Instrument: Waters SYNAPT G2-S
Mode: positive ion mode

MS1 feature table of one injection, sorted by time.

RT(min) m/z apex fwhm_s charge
5.75 223.130 3.4e2 35 -
5.75 479.187 3.1e2 32 -
5.81 145.101 1.1e3 24 -
5.81 235.131 9.3e2 32 -
5.81 309.168 9.2e2 12 -
5.81 135.117 8.9e2 24 -
5.81 413.177 8.2e2 15 -
5.81 205.122 8.0e2 32 -
5.81 413.264 7.8e2 35 -
5.81 201.164 7.7e2 15 -
5.81 163.112 7.2e2 29 -
5.81 159.116 7.1e2 12 -
5.81 118.065 7.0e2 35 -
5.81 239.127 6.9e2 12 -
5.81 107.085 6.9e2 24 -
5.81 327.167 6.9e2 12 -
5.81 233.152 6.3e2 20 -
5.81 175.111 6.1e2 35 -
5.81 135.081 6.1e2 28 -
5.81 427.155 5.7e2 15 -
5.81 449.178 5.5e2 20 -
5.81 109.101 5.0e2 35 -
5.81 165.090 4.5e2 35 -
5.81 153.068 4.0e2 35 -
5.81 236.171 3.0e2 24 -
5.87 179.063 3.1e2 37 -
6.15 203.062 1.0e3 24 -
6.15 126.921 8.7e2 32 -
6.23 334.068 1.1e3 25 -
6.23 219.050 1.1e3 24 -
6.23 381.036 1.1e3 24 -
6.23 399.041 1.0e3 24 -
6.23 141.014 9.9e2 29 -
6.23 171.049 9.8e2 32 -
6.23 185.059 9.2e2 24 -
6.23 157.039 8.9e2 20 -
6.23 201.048 8.5e2 24 -
6.23 299.044 7.5e2 24 -
6.23 233.061 7.4e2 32 -
6.23 153.007 7.0e2 32 -
6.23 215.058 6.5e2 29 -
6.23 211.063 6.5e2 20 -
6.23 194.041 5.8e2 32 -
6.23 142.910 5.2e2 32 -
6.29 128.011 1.1e3 24 -
6.29 165.004 1.1e3 16 -
6.29 193.046 9.8e2 20 -
6.29 152.002 9.5e2 32 -
6.29 412.002 9.1e2 20 -
6.29 307.029 9.1e2 32 -
6.29 197.054 7.5e2 25 -
6.35 323.053 8.1e2 32 -
6.35 143.029 7.5e2 29 -
6.35 189.015 7.4e2 29 -
6.35 261.043 7.3e2 32 -
6.35 245.055 7.3e2 24 -
6.35 465.007 7.1e2 29 -
6.35 170.028 6.7e2 20 -
6.35 217.018 6.5e2 20 -
6.35 125.937 5.3e2 32 -
6.43 263.059 7.2e2 29 -
6.43 173.029 5.8e2 32 -
6.43 251.063 5.7e2 29 -
6.49 173.064 1.0e3 32 -
6.49 391.052 3.8e2 20 -
6.57 153.068 1.0e3 25 -
6.57 393.071 8.8e2 32 -
6.57 441.037 7.4e2 32 -
6.77 213.147 9.1e2 29 -
6.77 173.132 9.0e2 29 -
6.77 118.065 8.7e2 15 -
6.77 281.172 8.5e2 20 -
6.77 119.086 8.2e2 24 -
6.77 203.106 8.2e2 24 -
6.77 421.218 7.3e2 24 -
6.77 126.971 7.1e2 29 -
6.77 157.100 6.8e2 20 -
6.77 354.135 6.6e2 24 -
6.77 301.140 6.5e2 24 -
6.77 277.215 6.4e2 29 -
6.77 315.194 6.1e2 20 -
6.77 429.241 6.1e2 20 -
6.77 171.117 5.8e2 32 -
6.77 249.184 5.8e2 32 -
6.77 177.163 5.0e2 29 -
6.83 337.252 1.1e3 15 -
6.83 247.130 1.0e3 84 -
6.83 347.183 9.2e2 15 -
6.83 413.264 9.0e2 32 -
6.83 253.195 8.8e2 20 -
6.83 201.163 8.5e2 24 -
6.83 377.192 6.5e2 24 -
6.83 179.143 6.4e2 24 -
6.83 209.190 4.8e2 118 -
6.83 135.080 3.5e2 35 -
6.83 231.174 3.1e2 37 -
6.83 227.179 2.8e2 20 -
6.91 317.210 1.0e3 29 -
6.91 125.986 6.7e2 72 -
6.91 455.221 6.6e2 24 -
6.91 301.075 5.5e2 60 -
6.91 236.169 4.0e2 22 -
6.91 165.070 3.3e2 32 -
6.97 409.220 1.1e3 22 -
6.97 265.142 1.0e3 20 -
6.97 173.078 8.6e2 52 -
6.97 309.203 8.5e2 28 -
6.97 365.193 8.3e2 20 -
6.97 467.217 6.9e2 20 -
6.97 323.181 6.7e2 29 -
6.97 377.227 6.1e2 20 -
7.05 172.976 1.1e3 32 -
7.05 232.996 1.0e3 32 -
7.05 199.148 9.9e2 20 -
7.05 233.152 8.1e2 29 -
7.05 301.213 6.5e2 24 -
7.05 215.180 6.1e2 29 -
7.05 213.163 4.5e2 28 -
7.05 181.122 2.7e2 28 -
7.11 325.161 1.0e3 36 -
7.11 275.123 9.5e2 37 -
7.11 187.148 7.6e2 29 -
7.19 144.992 7.2e2 84 -
7.19 308.206 3.7e2 24 -
7.19 457.236 3.5e2 20 -
7.19 273.183 3.2e2 36 -
7.25 148.112 7.5e2 103 -
7.25 472.299 4.5e2 33 -
7.25 471.253 3.4e2 33 -
7.25 195.087 2.8e2 43 -
7.30 140.994 4.9e2 88 -
7.30 112.967 4.1e2 25 -
7.30 469.238 3.8e2 40 -
7.30 495.253 3.2e2 32 -
7.30 279.160 2.3e2 35 -
7.30 191.142 2.3e2 23 -
7.30 302.232 2.0e2 28 -
7.38 464.281 7.2e2 28 -
7.38 117.959 7.0e2 123 -
7.38 271.188 6.5e2 25 -
7.38 457.274 3.7e2 25 -
7.38 201.955 3.4e2 52 -
7.38 119.090 2.2e2 51 -
7.38 273.094 2.2e2 40 -
7.38 207.099 2.1e2 33 -
7.38 635.388 1.6e2 25 -
7.44 507.254 7.1e2 28 -
7.44 419.201 6.8e2 16 -
7.44 441.183 3.6e2 12 -
7.44 180.101 2.9e2 35 -
7.52 581.327 8.3e2 13 -
7.52 187.126 6.2e2 174 -
7.52 230.247 5.7e2 44 -
7.52 137.988 4.2e2 36 -
7.52 365.230 2.8e2 32 -
7.52 141.958 2.6e2 56 -
7.52 141.069 1.9e2 28 -
7.58 287.200 1.1e3 28 -
7.58 179.063 4.3e2 177 -
7.58 351.256 3.2e2 15 -
7.58 310.199 2.1e2 15 -
7.66 184.888 3.2e2 20 -
7.66 491.252 2.3e2 28 -
7.66 246.082 1.9e2 36 -
7.66 226.159 1.9e2 20 -
7.66 110.008 1.8e2 90 -
7.66 248.132 1.7e2 28 -
7.66 114.092 1.7e2 63 -
7.66 314.232 1.2e2 20 -
7.71 535.286 5.5e2 16 -
7.71 491.263 4.9e2 16 -
7.71 143.959 3.5e2 91 -
7.71 125.973 1.5e2 59 -
7.71 162.102 1.4e2 36 -
7.77 349.034 5.3e2 36 -
7.77 293.172 2.9e2 33 -
7.77 413.269 2.6e2 28 -
7.85 133.063 8.1e2 134 -
7.85 199.180 5.7e2 107 -
7.85 121.101 2.5e2 52 -
7.85 166.085 2.0e2 75 -
7.91 371.161 3.6e2 51 -
7.91 133.974 2.9e2 80 -
7.98 285.202 6.5e2 32 -
7.98 286.309 3.8e2 19 -
7.98 236.169 3.6e2 31 -
7.98 165.991 3.5e2 90 -
7.98 337.232 3.3e2 20 -
7.98 293.209 2.5e2 35 -
7.98 245.150 2.3e2 42 -
7.98 300.166 2.2e2 40 -
7.98 116.975 1.9e2 28 -
7.98 210.155 1.3e2 20 -
8.04 307.187 1.1e3 19 -
8.04 220.113 2.5e2 47 -
8.04 436.340 2.4e2 21 -
8.04 194.122 2.3e2 22 -
8.04 237.111 2.2e2 52 -
8.04 219.135 2.0e2 27 -
8.12 153.066 4.0e2 47 -
